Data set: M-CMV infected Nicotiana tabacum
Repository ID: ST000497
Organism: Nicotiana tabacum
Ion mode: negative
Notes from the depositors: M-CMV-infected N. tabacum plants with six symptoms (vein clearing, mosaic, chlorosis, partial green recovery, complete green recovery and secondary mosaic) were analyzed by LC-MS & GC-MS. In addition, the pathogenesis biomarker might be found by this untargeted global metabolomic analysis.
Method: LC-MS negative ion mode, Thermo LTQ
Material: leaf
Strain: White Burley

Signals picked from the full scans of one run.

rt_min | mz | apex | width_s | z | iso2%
0.20 | 111.0 | 7.3e2 | 4 | - | -
0.30 | 178.3 | 7.3e2 | 25 | - | -
0.41 | 96.2 | 2.0e3 | 15 | - | -
0.54 | 826.8 | 7.3e2 | 2 | - | -
0.56 | 405.0 | 6.8e3 | 2 | 1 | -
0.56 | 421.0 | 4.4e3 | 2 | - | -
0.56 | 85.1 | 4.1e3 | 2 | - | -
0.56 | 596.9 | 4.0e3 | 2 | - | -
0.56 | 638.3 | 1.5e3 | 2 | 1 | -
0.56 | 246.0 | 8.6e2 | 4 | - | -
0.56 | 599.0 | 8.0e2 | 2 | - | -
0.57 | 390.1 | 3.9e3 | 3 | - | -
0.57 | 381.9 | 1.7e3 | 2 | - | -
0.57 | 334.1 | 1.7e3 | 2 | - | -
0.60 | 320.9 | 3.2e3 | 5 | - | -
0.60 | 294.8 | 2.2e3 | 1 | - | -
0.60 | 251.1 | 1.0e3 | 2 | - | -
0.60 | 301.0 | 7.0e3 | 3 | - | -
0.60 | 386.7 | 6.5e3 | 1 | - | -
0.60 | 300.1 | 5.5e3 | 2 | - | -
0.60 | 398.1 | 5.4e3 | 4 | - | -
0.60 | 434.0 | 2.3e3 | 4 | - | -
0.60 | 284.1 | 1.9e3 | 3 | - | -
0.60 | 337.1 | 1.4e3 | 2 | - | -
0.61 | 266.2 | 6.5e3 | 3 | - | -
0.61 | 450.8 | 4.9e3 | 3 | - | -
0.61 | 130.3 | 3.5e3 | 3 | - | -
0.61 | 519.0 | 3.2e3 | 2 | - | -
0.61 | 187.1 | 2.0e3 | 2 | - | -
0.62 | 306.9 | 7.0e3 | 2 | - | -
0.62 | 244.0 | 6.9e3 | 2 | - | -
0.62 | 596.8 | 6.7e3 | 1 | - | -
0.62 | 409.0 | 5.5e3 | 3 | - | -
0.62 | 363.0 | 5.5e3 | 2 | - | -
0.62 | 505.0 | 4.6e3 | 5 | - | -
0.62 | 601.0 | 4.4e3 | 3 | - | -
0.62 | 177.1 | 4.0e3 | 3 | - | -
0.62 | 176.1 | 3.5e3 | 3 | - | -
0.62 | 355.1 | 3.3e3 | 2 | - | -
0.62 | 128.2 | 2.3e3 | 2 | - | -
0.62 | 199.1 | 2.0e3 | 3 | - | -
0.62 | 188.2 | 1.8e3 | 1 | - | -
0.62 | 360.2 | 7.0e3 | 2 | - | -
0.62 | 206.0 | 5.9e3 | 2 | - | -
0.62 | 438.9 | 5.6e3 | 3 | - | -
0.62 | 383.9 | 5.5e3 | 4 | - | -
0.62 | 443.0 | 4.9e3 | 2 | - | -
0.62 | 342.9 | 4.8e3 | 2 | - | -
0.62 | 303.1 | 4.3e3 | 5 | - | -
0.62 | 384.9 | 4.1e3 | 5 | - | -
0.62 | 241.0 | 3.8e3 | 3 | - | -
0.62 | 423.0 | 3.8e3 | 2 | - | -
0.62 | 382.2 | 3.0e3 | 4 | - | -
0.62 | 481.1 | 3.0e3 | 2 | - | -
0.62 | 516.9 | 2.6e3 | 5 | - | -
0.62 | 457.0 | 2.6e3 | 3 | - | -
0.62 | 614.9 | 2.5e3 | 1 | - | -
0.62 | 653.0 | 2.5e3 | 3 | - | -
0.62 | 424.7 | 2.3e3 | 2 | - | -
0.62 | 772.9 | 2.1e3 | 5 | - | -
0.62 | 427.0 | 2.0e3 | 2 | - | -
0.62 | 619.0 | 1.9e3 | 2 | - | -
0.62 | 320.1 | 1.8e3 | 3 | - | -
0.63 | 364.9 | 6.9e3 | 3 | - | -
0.63 | 220.0 | 5.0e3 | 2 | - | -
0.63 | 141.1 | 4.8e3 | 1 | - | -
0.63 | 538.7 | 3.2e3 | 3 | - | -
0.63 | 574.9 | 2.5e3 | 7 | - | -
0.63 | 520.1 | 2.5e3 | 3 | - | -
0.63 | 477.0 | 2.2e3 | 6 | - | -
0.63 | 446.2 | 2.0e3 | 2 | - | -
0.63 | 678.8 | 1.9e3 | 3 | - | -
0.63 | 496.8 | 1.8e3 | 2 | - | -
0.63 | 630.1 | 1.4e3 | 5 | - | -
0.64 | 198.0 | 6.4e3 | 3 | - | -
0.64 | 334.9 | 6.1e3 | 2 | - | -
0.64 | 310.0 | 4.7e3 | 2 | - | -
0.64 | 900.6 | 3.3e3 | 4 | - | -
0.64 | 472.8 | 3.1e3 | 3 | - | -
0.64 | 752.9 | 3.0e3 | 4 | - | -
0.64 | 494.1 | 3.0e3 | 8 | - | -
0.64 | 852.7 | 3.0e3 | 4 | - | -
0.64 | 312.9 | 2.9e3 | 3 | - | -
0.64 | 575.9 | 2.8e3 | 5 | - | -
0.64 | 491.1 | 2.7e3 | 6 | - | -
0.64 | 728.6 | 2.7e3 | 2 | - | -
0.64 | 917.4 | 2.7e3 | 4 | - | -
0.64 | 522.9 | 2.6e3 | 2 | - | -
0.64 | 738.9 | 2.5e3 | 3 | - | -
0.64 | 892.1 | 2.4e3 | 4 | - | -
0.64 | 711.9 | 2.3e3 | 4 | - | -
0.64 | 480.8 | 2.3e3 | 3 | - | -
0.64 | 474.8 | 2.2e3 | 4 | - | -
0.64 | 744.8 | 2.2e3 | 4 | - | -
0.64 | 800.0 | 2.2e3 | 4 | - | -
0.64 | 722.8 | 2.2e3 | 4 | - | -
0.64 | 758.7 | 2.1e3 | 4 | - | -
0.64 | 577.9 | 2.1e3 | 5 | - | -
0.64 | 712.8 | 2.0e3 | 3 | - | -
0.64 | 517.9 | 1.9e3 | 4 | - | -
